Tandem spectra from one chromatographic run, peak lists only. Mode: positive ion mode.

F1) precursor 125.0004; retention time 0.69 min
strong (>30%): 84.9590
medium (5-30%): 84.9374 86.9192 97.0280 102.9682 107.0586

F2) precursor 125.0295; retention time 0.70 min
strong (>30%): 84.9592
medium (5-30%): 102.9672 113.0378 114.0241 125.0330

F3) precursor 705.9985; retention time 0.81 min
strong (>30%): 644.0080
medium (5-30%): 82.9436 83.0600 102.9661 191.9578 195.1400 272.9790 308.9185 331.2070 414.4971 551.9684 575.9268 582.0278 585.9417 600.9855 602.0297 607.0309 614.7663 622.0306 634.4243 640.9521 643.9537 645.0095 665.9758 668.7969

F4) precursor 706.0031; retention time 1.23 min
strong (>30%): 644.0128
medium (5-30%): 86.0939 184.0276 332.9332 393.9688 398.3536 540.1349 557.8140 558.9299 576.7034 601.9236 602.0193 620.4050 622.0166 623.0335 627.9949 630.7883 640.8552 643.8919 643.9418 644.9520 645.0041 685.9729 688.8079 690.4400
weak (<5%): 645.9495 661.7286

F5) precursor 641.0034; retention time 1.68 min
strong (>30%): 178.0196 301.0523 301.0741 357.7548 396.8645 453.0126 463.8449 469.0155 532.9458 537.9676 538.3667 552.9015 568.9462 589.7834 597.9518 615.0633 641.0113

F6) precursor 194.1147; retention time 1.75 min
strong (>30%): 194.1172
medium (5-30%): 84.9571 89.0605 91.0532 135.0408 136.9519 154.8816 156.0557 171.9624 174.0570 176.9735 177.0142
weak (<5%): 128.9365 154.9657

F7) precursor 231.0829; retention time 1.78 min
strong (>30%): 231.0822
medium (5-30%): 145.9911 149.1300 151.0390 158.8201 177.0196 198.1347 207.0384 221.0040

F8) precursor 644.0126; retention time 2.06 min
strong (>30%): 644.0113
medium (5-30%): 204.9076 244.9810 248.9589 309.8577 404.8866 548.7079 549.4377 593.7789 601.9743 602.0235 603.0229 622.0332 641.9961
weak (<5%): 238.9421 298.0635 320.1505 399.0439 460.1515 527.4482 587.7610 588.4406 599.4880

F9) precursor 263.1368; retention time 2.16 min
strong (>30%): 261.1286
medium (5-30%): 125.1289 129.1454 154.9438 184.0892 198.1137 205.1633 258.9686 259.1206

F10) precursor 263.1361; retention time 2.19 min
strong (>30%): 261.0984 261.1311 263.1359
medium (5-30%): 84.9570 124.9424 138.9902 164.0407 193.0647 205.0530 247.9852 252.9761

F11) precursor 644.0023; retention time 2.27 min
strong (>30%): 198.1072 226.9090 296.9464 346.1591 379.4673 477.9875 480.0157 517.2450 538.0153 539.8743 543.1263 602.0374 641.0281
medium (5-30%): 282.1771 311.0587 349.9611 398.8808 518.0126 521.7823 555.1141 582.0094

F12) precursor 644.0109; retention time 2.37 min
strong (>30%): 644.0109
medium (5-30%): 143.0663 247.8948 252.8680 254.1150 261.0410 291.9269 314.9442 420.9984 448.6686 488.8450 516.5905 523.3992 544.0237 554.7786 565.2460 578.9493 596.0510 603.0380 640.9932 641.2333
weak (<5%): 183.9055 252.0093 455.9714 540.0057 611.0881 641.4899 642.2177

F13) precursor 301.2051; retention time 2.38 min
strong (>30%): 283.1746
medium (5-30%): 89.0587 133.0856 177.1108 239.1467 284.1783
weak (<5%): 178.1134 195.1230 285.1843

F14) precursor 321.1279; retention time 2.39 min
strong (>30%): 319.1325
medium (5-30%): 145.0220 151.9656 164.0712 194.9335 229.0762 274.9219 296.9916 318.8829 319.2177 321.1290
weak (<5%): 182.0819 207.0495 237.0189 277.0891 286.1064 318.8255 319.0817

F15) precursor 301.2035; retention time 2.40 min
strong (>30%): 89.0588 283.1749
medium (5-30%): 133.0852 177.1109 284.1787
weak (<5%): 195.1189 239.1476 285.1781

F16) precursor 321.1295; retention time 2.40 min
strong (>30%): 319.1357
medium (5-30%): 261.1281 321.1294
weak (<5%): 235.1104

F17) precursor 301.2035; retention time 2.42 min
strong (>30%): 283.1749
medium (5-30%): 89.0593 133.0850 195.1207 284.1743
weak (<5%): 177.1118 258.9053

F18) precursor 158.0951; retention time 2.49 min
strong (>30%): 97.0648 130.0661 143.0707 158.0921
medium (5-30%): 77.0047 78.9968 97.0066 105.9365 106.9942 107.0248 114.9690 115.0805 119.0279 125.0006 128.9490 148.0564 153.9510

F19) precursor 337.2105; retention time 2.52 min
strong (>30%): 180.0984
medium (5-30%): 117.0758 152.0717 171.1349 179.0107 180.0707 181.1010 182.0851 198.1130 200.1269 236.1340 272.1295 275.0938 302.0933 313.2052 330.0585 335.1382
weak (<5%): 174.0901 178.7933 321.1487

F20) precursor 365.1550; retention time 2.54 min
strong (>30%): 365.1559
medium (5-30%): 130.9488 159.0058 182.0798 207.0549 207.0768 284.1614 287.0921 321.1170 349.1411 359.6906 360.0291 363.1659
weak (<5%): 155.0375 164.1042 199.0944 205.0977 214.0752 215.0576 218.0351 225.0596 247.1037 263.0999 277.0892 324.9929 337.2001 343.1008

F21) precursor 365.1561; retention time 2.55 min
strong (>30%): 363.1638 365.1563
medium (5-30%): 305.1516
weak (<5%): 99.9801 120.0832 134.0079 151.0958 158.1168 182.0761 184.0825 207.0486 210.8725 230.0544 233.0498 239.2397 245.0667 263.1356 265.0765 267.0053 282.0056 306.1551 315.2165 341.2422 342.3763 355.9741 358.2344 359.2398 363.2497

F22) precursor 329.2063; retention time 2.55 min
strong (>30%): 89.0589 133.0853 327.2010
medium (5-30%): 90.0630 134.0894 177.1107 178.1138 221.1353 239.1479 283.1743
weak (<5%): 87.0432 107.0690 284.1821

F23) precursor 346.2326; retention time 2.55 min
strong (>30%): 89.0593 133.0852 327.2004 328.2031
medium (5-30%): 177.1119 329.2069
weak (<5%): 90.0622 134.0889 178.1118 221.1362 239.1475 283.1774 344.2261

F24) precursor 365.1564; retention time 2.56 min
strong (>30%): 363.1614
medium (5-30%): 305.1561 365.1575
weak (<5%): 306.1630 363.1087

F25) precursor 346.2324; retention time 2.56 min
strong (>30%): 89.0590 133.0854 327.2006 328.2036
medium (5-30%): 134.0887 177.1115 344.2266
weak (<5%): 90.0613 283.1749 329.2060

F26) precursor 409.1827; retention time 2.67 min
strong (>30%): 407.1852 409.1827
medium (5-30%): 349.1829
weak (<5%): 76.0379 124.9917 135.1160 152.9764 160.0784 163.0294 164.0699 182.0629 197.1300 210.9525 211.9005 224.0509 243.1046 251.0940 255.0508 261.1006 269.1248 271.1920 275.1102 287.1024 301.7284 350.1974 359.2496 379.0070 388.2802

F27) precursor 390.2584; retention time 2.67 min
strong (>30%): 89.0590 133.0849 371.2271
medium (5-30%): 177.1115 221.1365 372.2302 373.2314 388.2537
weak (<5%): 90.0611 134.0887 178.1138 265.1637 283.1731 327.2019

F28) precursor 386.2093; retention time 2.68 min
strong (>30%): 89.0588 133.0852 371.2263
medium (5-30%): 177.1118 372.2300
weak (<5%): 87.0443 103.0381 221.1386 283.1757 327.2020

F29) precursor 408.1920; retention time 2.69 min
strong (>30%): 349.1835 408.1913
medium (5-30%): 350.1868
weak (<5%): 241.2276 282.2171 302.1912 349.0997 350.1271 358.1947 365.6665 401.0849

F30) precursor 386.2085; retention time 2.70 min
strong (>30%): 89.0590 133.0852 371.2263
medium (5-30%): 177.1108 372.2312
weak (<5%): 103.0389 107.0684 191.0921 221.1365 235.1181 327.1969

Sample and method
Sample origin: Homo sapiens
MS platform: maXis
Study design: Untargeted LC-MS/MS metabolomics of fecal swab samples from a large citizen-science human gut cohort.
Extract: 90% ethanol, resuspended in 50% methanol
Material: feces
Clinical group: unhealthy (not otherwise specified)
Title: AmericanGut3K dataset
